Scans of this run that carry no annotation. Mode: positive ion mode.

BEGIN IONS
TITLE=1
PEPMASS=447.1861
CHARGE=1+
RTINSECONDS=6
83.0503 10
100.0227 5
103.0403 19
111.0446 35
129.0557 9
135.8245 4
151.1593 4
155.0724 100
156.0633 5
156.0755 9
169.0518 19
173.0807 40
215.0765 5
215.0949 26
217.1107 30
218.1117 6
231.0894 8
275.1146 6
END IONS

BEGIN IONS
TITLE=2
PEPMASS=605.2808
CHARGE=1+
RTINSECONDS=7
93.1300 5
111.0452 8
139.1548 6
152.8494 6
155.0724 100
156.0746 6
173.0836 37
185.0868 6
217.1108 39
269.1028 6
605.2881 8
END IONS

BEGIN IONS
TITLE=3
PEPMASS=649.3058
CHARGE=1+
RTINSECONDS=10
111.0454 16
155.0702 100
156.0753 7
173.0833 27
183.7980 4
217.1068 27
248.2779 4
442.0838 5
582.6955 4
605.2951 5
END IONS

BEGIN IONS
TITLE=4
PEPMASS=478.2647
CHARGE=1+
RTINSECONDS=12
100.8824 3
111.0453 4
119.0312 3
129.0564 4
155.0703 70
156.0752 5
173.0832 19
217.1105 15
257.0453 3
389.1883 12
433.2070 100
434.2108 28
478.2657 52
END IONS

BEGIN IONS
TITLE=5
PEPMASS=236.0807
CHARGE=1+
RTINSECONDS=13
83.0503 1
83.0867 2
84.9609 1
87.0452 1
90.9778 1
101.0612 2
111.0456 5
119.0029 3
124.0476 2
129.0561 2
155.0703 28
155.9766 1
156.0755 3
159.0691 2
163.0300 12
169.9328 20
170.9346 1
172.0596 2
173.0808 7
174.0857 1
181.0397 2
181.0636 2
183.9122 22
185.9281 6
193.1000 7
201.9226 24
202.9234 1
203.9386 20
213.9226 100
214.0856 9
214.9233 7
217.1097 3
219.9338 11
229.0759 2
231.9332 17
236.0803 29
END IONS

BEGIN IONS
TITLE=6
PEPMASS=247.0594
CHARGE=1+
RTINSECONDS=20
84.0814 1
85.0289 3
88.0399 1
96.9221 1
100.0762 1
112.8960 100
114.0916 54
114.8932 21
115.0949 16
116.0708 4
116.8911 2
118.0865 8
122.9248 3
124.0870 1
132.1021 2
133.0609 1
158.1174 3
159.1210 3
180.9040 8
212.8517 16
219.1696 2
229.0969 1
229.1541 2
231.0605 1
231.0877 1
247.0590 77
END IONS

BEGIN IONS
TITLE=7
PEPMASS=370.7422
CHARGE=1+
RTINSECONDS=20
112.8960 8
114.8933 5
122.9247 6
174.8958 1
196.8779 10
198.8758 3
201.9334 2
212.8520 100
214.8502 17
222.9884 2
234.8334 4
250.8077 4
252.8058 3
352.7558 4
END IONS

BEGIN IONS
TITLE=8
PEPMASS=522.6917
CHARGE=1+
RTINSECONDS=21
112.8960 34
114.8947 14
116.8928 2
122.9262 3
136.0773 2
139.9161 2
180.9041 4
196.8782 14
198.8790 2
201.9365 2
212.8521 100
214.8500 31
216.8517 3
218.8627 1
234.8376 5
239.9238 2
249.1637 2
250.8116 7
252.8103 2
255.8933 4
282.9078 2
308.7659 5
310.7690 3
330.7734 5
332.7722 3
336.7818 6
348.7891 2
352.7560 4
354.7611 3
354.7967 4
368.7301 4
370.7321 1
370.7725 4
372.7717 2
386.7390 4
412.7584 2
END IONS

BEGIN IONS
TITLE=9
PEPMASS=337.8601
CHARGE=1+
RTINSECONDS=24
80.0562 3
103.0765 5
112.8960 35
114.8946 14
126.0299 4
126.0673 4
141.0415 4
143.8415 4
156.8872 15
158.9227 10
169.0380 89
172.9548 8
174.8983 19
180.9063 5
181.0611 4
196.8703 15
196.8811 18
201.9337 100
201.9663 8
203.9330 11
212.8462 7
217.9398 6
239.9238 19
251.8915 6
256.9442 5
267.8878 4
300.8661 3
320.9344 6
END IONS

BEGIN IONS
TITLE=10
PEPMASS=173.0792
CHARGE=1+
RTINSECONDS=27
83.0497 8
84.9603 2
87.0445 2
88.9689 8
89.9403 2
90.9037 6
90.9481 7
91.9560 4
100.0760 8
101.0602 7
105.9351 19
107.9508 2
108.9586 2
111.0443 15
113.9639 9
114.0916 17
114.9718 6
116.0706 2
123.9455 27
125.9612 5
128.1433 4
128.9509 57
129.0547 11
129.9527 2
131.9299 6
131.9743 5
136.9532 2
144.9976 3
146.9613 48
147.9637 2
149.9405 19
149.9599 5
151.9374 7
155.0703 18
167.9716 3
173.0791 100
END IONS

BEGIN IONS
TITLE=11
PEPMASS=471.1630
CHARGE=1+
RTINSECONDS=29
471.1625 100
END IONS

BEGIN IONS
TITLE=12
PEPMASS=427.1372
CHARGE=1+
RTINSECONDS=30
112.8974 6
114.8830 5
116.8774 5
136.0634 29
222.2243 5
231.0460 6
251.0463 5
324.8523 10
361.3502 7
365.1148 6
405.9793 6
427.1363 100
END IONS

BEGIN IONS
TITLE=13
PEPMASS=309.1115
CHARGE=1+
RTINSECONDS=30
110.0723 4
112.8969 10
120.9481 4
130.0514 4
162.0236 5
174.8965 30
193.0632 7
205.0426 16
212.8535 100
213.1271 5
251.1055 9
252.2622 4
258.9792 8
267.8863 7
268.8931 4
274.0967 6
286.9728 5
END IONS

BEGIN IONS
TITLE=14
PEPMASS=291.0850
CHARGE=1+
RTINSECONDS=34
80.0510 11
84.9126 8
84.9608 2
97.0299 2
112.8969 2
114.0919 1
122.9264 2
129.0554 2
159.1223 3
170.9159 2
188.9249 14
250.8843 15
265.0650 2
266.0476 2
267.8876 15
268.8645 4
268.8907 100
276.0323 3
285.8983 8
286.9023 6
291.0865 38
END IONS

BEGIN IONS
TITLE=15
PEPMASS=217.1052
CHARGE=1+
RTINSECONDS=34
83.0497 2
87.0455 1
89.0602 1
100.1125 1
101.0601 2
101.1169 1
111.0443 7
114.0917 1
127.0757 1
129.0547 3
142.1226 1
154.9421 1
155.0702 12
156.0737 1
172.1357 1
172.9527 3
173.0809 9
174.0867 1
190.9646 1
199.0965 1
200.0433 1
217.1048 100
END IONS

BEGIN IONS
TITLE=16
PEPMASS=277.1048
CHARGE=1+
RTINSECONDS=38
84.9124 1
84.9611 3
86.0610 1
87.0452 2
88.0769 1
100.0764 5
100.1125 31
101.1169 2
112.0770 1
129.0569 1
130.0092 1
130.0867 5
138.8405 1
149.0254 6
155.0717 1
163.0292 2
173.0830 2
174.1151 7
180.9067 1
184.0547 2
189.0593 1
207.0579 3
208.0412 2
233.0736 4
251.0487 2
251.0820 2
254.9553 1
255.8815 1
262.0178 3
277.1047 100
END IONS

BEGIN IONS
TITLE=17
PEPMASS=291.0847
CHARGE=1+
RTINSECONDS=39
78.0839 2
80.0509 10
84.9118 15
84.9567 2
84.9612 11
90.9229 2
97.0294 4
99.1278 2
100.9718 2
111.0454 2
112.8972 2
114.0933 3
172.7941 2
188.9253 13
204.9804 2
222.0585 10
224.0013 3
235.9716 2
240.0680 6
248.0380 4
250.8845 12
265.0651 11
266.0494 14
267.8871 13
268.8643 5
268.8907 95
276.0290 33
279.0239 3
285.8983 11
286.9034 3
291.0855 100
END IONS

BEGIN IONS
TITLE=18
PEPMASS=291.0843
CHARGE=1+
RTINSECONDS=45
80.0508 9
84.9083 2
84.9119 13
84.9612 18
97.0296 3
102.9719 2
120.9819 3
128.9279 2
188.9262 4
222.0549 14
240.0693 9
248.0351 3
250.7159 2
250.8845 17
265.0656 11
266.0450 16
267.8873 15
268.8650 5
268.8908 87
274.0838 6
276.0338 32
285.8999 8
286.9040 3
291.0852 100
END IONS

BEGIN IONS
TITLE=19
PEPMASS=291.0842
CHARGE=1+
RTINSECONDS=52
80.0509 11
84.9126 14
84.9612 12
97.0296 5
188.9275 9
222.0585 10
240.0689 3
250.8842 14
265.0095 2
265.0650 12
266.0471 8
267.8874 12
268.8648 5
268.8906 93
274.0864 9
276.0288 18
285.8964 4
286.9044 3
291.0843 100
END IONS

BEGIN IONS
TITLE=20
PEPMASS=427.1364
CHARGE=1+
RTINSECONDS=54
90.8585 5
103.0762 6
174.8037 6
203.0244 19
221.0357 6
331.0748 26
375.8711 6
427.1358 100
END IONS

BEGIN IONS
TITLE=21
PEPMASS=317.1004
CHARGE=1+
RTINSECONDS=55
97.0741 9
102.0709 9
124.0968 11
159.0670 18
165.1606 9
176.0934 15
212.1179 11
216.1261 100
217.1296 11
218.7647 8
END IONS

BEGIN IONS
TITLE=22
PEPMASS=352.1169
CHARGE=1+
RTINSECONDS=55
104.1370 2
193.9217 2
217.1091 3
272.0082 2
352.1169 100
END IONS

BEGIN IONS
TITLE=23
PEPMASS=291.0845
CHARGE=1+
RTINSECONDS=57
80.0508 12
84.9608 4
97.0297 4
100.9664 3
111.0451 3
114.0565 4
153.1404 3
188.9268 5
250.8846 16
259.1188 6
265.0097 3
267.8886 14
268.8643 6
268.8906 100
274.0861 4
286.9043 5
291.0845 90
END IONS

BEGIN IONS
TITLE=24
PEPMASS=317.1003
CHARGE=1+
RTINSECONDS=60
102.0924 12
111.0678 8
154.9433 9
159.0669 26
172.9537 14
176.0943 39
190.1461 8
216.1234 100
217.1286 14
308.8792 17
END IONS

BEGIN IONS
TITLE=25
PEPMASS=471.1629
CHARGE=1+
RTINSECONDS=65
214.0689 1
471.1626 100
END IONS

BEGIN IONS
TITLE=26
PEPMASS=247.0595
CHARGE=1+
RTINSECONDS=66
78.0585 6
84.9608 11
100.0768 8
111.0451 14
114.0919 75
115.0957 21
118.0870 18
124.0879 19
129.0553 8
155.0718 7
160.0883 6
175.0886 10
193.0997 6
195.0050 6
196.9347 11
216.0679 8
220.9070 5
224.9293 20
225.0454 9
232.0716 65
237.9113 13
247.0632 100
END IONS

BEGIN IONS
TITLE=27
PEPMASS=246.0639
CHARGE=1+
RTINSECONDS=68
84.0818 1
84.9609 2
103.9847 1
114.0916 100
115.0949 10
118.0876 5
124.0884 3
126.9025 1
129.0562 2
129.8842 1
141.0552 1
155.0714 3
158.1175 19
159.1232 2
166.1638 1
185.0131 1
188.0726 2
196.9351 3
198.7727 1
198.8629 1
199.9327 2
203.0252 3
204.0794 1
214.0616 2
224.9293 4
229.1068 2
231.0930 2
237.9116 3
246.0641 38
END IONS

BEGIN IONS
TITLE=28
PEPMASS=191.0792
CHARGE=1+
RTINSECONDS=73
80.9464 9
83.0505 15
87.0454 3
101.0602 42
105.0711 3
105.9634 16
107.9603 12
111.0443 36
116.9664 52
121.0774 3
129.0548 23
133.0654 12
134.0486 3
139.9822 70
140.9844 7
141.9804 3
144.9621 3
147.0566 6
147.0667 3
147.0938 12
149.0730 82
149.1093 8
150.0765 7
154.9704 5
155.0703 32
163.0303 11
167.9770 100
168.9800 12
169.9767 8
173.0810 78
174.0871 6
175.0503 12
175.0892 18
181.0404 3
186.9325 9
191.0818 27
END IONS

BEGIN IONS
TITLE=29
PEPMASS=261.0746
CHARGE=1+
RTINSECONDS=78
83.0498 14
84.9608 3
89.0611 2
100.0772 10
101.0610 4
111.0445 19
113.0609 3
114.0918 23
127.0765 7
129.0558 4
132.1048 2
137.0615 2
137.0902 2
149.0255 11
155.0702 100
156.0761 9
158.1189 4
163.0570 2
173.0809 27
174.0000 3
175.0069 5
187.2065 2
189.0357 2
207.0461 2
217.0323 12
217.1102 3
237.9101 3
244.0743 3
251.9026 2
261.0742 56
END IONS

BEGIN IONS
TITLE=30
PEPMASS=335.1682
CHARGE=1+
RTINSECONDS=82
102.9177 1
165.0094 1
218.8255 1
335.1674 100
END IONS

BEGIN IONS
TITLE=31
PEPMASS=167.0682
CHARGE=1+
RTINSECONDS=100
79.0549 1
80.9456 1
84.9603 18
102.9706 5
106.0656 1
109.0651 3
116.9664 10
120.9812 2
122.0601 2
123.0918 4
124.0760 3
126.0915 100
127.0755 8
127.0950 4
139.9822 9
141.0407 1
144.9610 2
149.0709 6
150.0552 2
167.0677 5
END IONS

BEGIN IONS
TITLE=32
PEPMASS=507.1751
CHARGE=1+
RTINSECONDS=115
100.9924 1
119.0016 2
145.0192 3
163.0277 21
164.0330 1
181.0382 7
255.0535 2
273.0643 100
274.0671 14
275.0698 2
291.0293 1
291.0447 2
291.0749 37
292.0785 6
507.1747 2
END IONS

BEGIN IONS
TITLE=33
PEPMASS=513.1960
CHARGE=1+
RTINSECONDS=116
129.0542 2
151.0342 18
173.0186 6
173.0833 3
187.0080 2
213.0270 2
253.0550 3
257.0501 14
257.0991 12
258.0517 2
259.0750 5
279.0814 100
280.0847 13
281.0919 1
297.0491 1
385.0966 3
386.1076 1
END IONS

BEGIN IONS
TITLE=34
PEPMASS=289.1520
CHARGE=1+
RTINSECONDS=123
83.0502 2
90.9778 2
112.1134 4
114.0931 13
129.1401 4
145.0736 100
146.0788 4
149.0723 2
155.0715 3
158.1176 25
159.1233 2
179.0024 9
189.0636 35
190.0684 2
203.0844 4
210.1050 2
248.9028 2
265.8978 2
END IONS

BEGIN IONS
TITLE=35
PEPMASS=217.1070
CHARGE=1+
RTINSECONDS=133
83.0497 15
83.0870 3
85.0654 4
87.0449 3
89.0238 3
89.0602 10
101.0600 12
111.0443 53
112.0492 4
113.0614 2
127.0755 5
129.0547 22
130.0596 2
147.0673 2
149.0731 3
155.0702 100
156.0736 10
172.9532 4
173.0603 2
173.0809 75
174.0869 8
175.0518 2
177.1042 2
190.9653 2
193.9500 2
194.9435 13
195.9456 1
199.0965 9
201.0689 2
217.1100 74
END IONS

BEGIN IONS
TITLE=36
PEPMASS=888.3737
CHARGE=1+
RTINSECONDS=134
86.0978 14
87.0565 2
115.0511 6
133.0626 8
136.0758 65
137.0807 8
147.0778 2
157.0628 9
167.0473 7
174.0889 3
185.0582 11
202.0820 100
203.0883 3
231.0632 2
233.0955 4
244.1322 4
248.0900 3
249.1598 13
251.1060 2
277.1573 4
279.1002 3
320.1238 13
337.1538 4
347.1374 2
365.1456 43
366.1546 8
411.1601 4
433.2169 2
450.2382 4
460.2255 3
461.2088 3
478.2289 14
479.2381 2
524.2441 3
613.3064 2
641.3100 3
END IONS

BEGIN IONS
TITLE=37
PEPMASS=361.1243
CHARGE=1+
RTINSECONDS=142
89.0610 2
123.0929 2
149.0731 4
151.9788 3
155.0720 3
155.9887 3
163.0281 11
167.9890 4
173.0832 4
173.9999 11
179.0026 3
185.9999 4
187.9794 4
188.0159 6
189.9952 3
201.9951 3
203.0030 4
205.9905 4
214.0317 2
216.0121 3
217.1088 5
232.9530 4
234.9540 5
236.0835 2
240.0116 4
244.0439 4
251.0802 13
258.0181 9
273.0690 3
276.0326 5
287.9840 3
288.0289 100
289.0322 13
301.0588 8
306.0397 21
319.0759 3
END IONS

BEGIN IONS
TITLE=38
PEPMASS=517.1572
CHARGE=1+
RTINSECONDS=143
84.9599 1
159.0328 1
163.0278 2
185.0122 1
191.0227 1
203.0228 2
229.0384 3
247.0490 2
255.0535 1
273.0643 4
301.0593 100
302.0626 14
303.0630 2
319.0698 34
320.0734 5
END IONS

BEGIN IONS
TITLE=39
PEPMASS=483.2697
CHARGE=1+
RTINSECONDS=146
83.0861 20
84.0894 2
121.0762 3
123.0918 2
124.0758 1
149.0709 13
150.0746 1
167.0815 100
168.0851 10
179.0815 1
193.0971 3
249.1595 13
250.1628 3
267.1695 1
END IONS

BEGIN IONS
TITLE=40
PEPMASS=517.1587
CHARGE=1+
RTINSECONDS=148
84.9598 1
159.0329 1
163.0278 2
191.0224 1
203.0226 2
229.0381 3
247.0488 2
255.0543 1
273.0642 3
301.0592 100
302.0625 14
303.0629 1
319.0698 33
320.0732 5
END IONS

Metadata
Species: Homo sapiens
Acquired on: Q Exactive
Study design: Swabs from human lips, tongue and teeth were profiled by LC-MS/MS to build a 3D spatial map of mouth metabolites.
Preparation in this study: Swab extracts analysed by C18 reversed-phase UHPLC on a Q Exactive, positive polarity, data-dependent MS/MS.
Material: mouth swab
Method: C18 RP-UHPLC, Q Exactive, positive mode
Data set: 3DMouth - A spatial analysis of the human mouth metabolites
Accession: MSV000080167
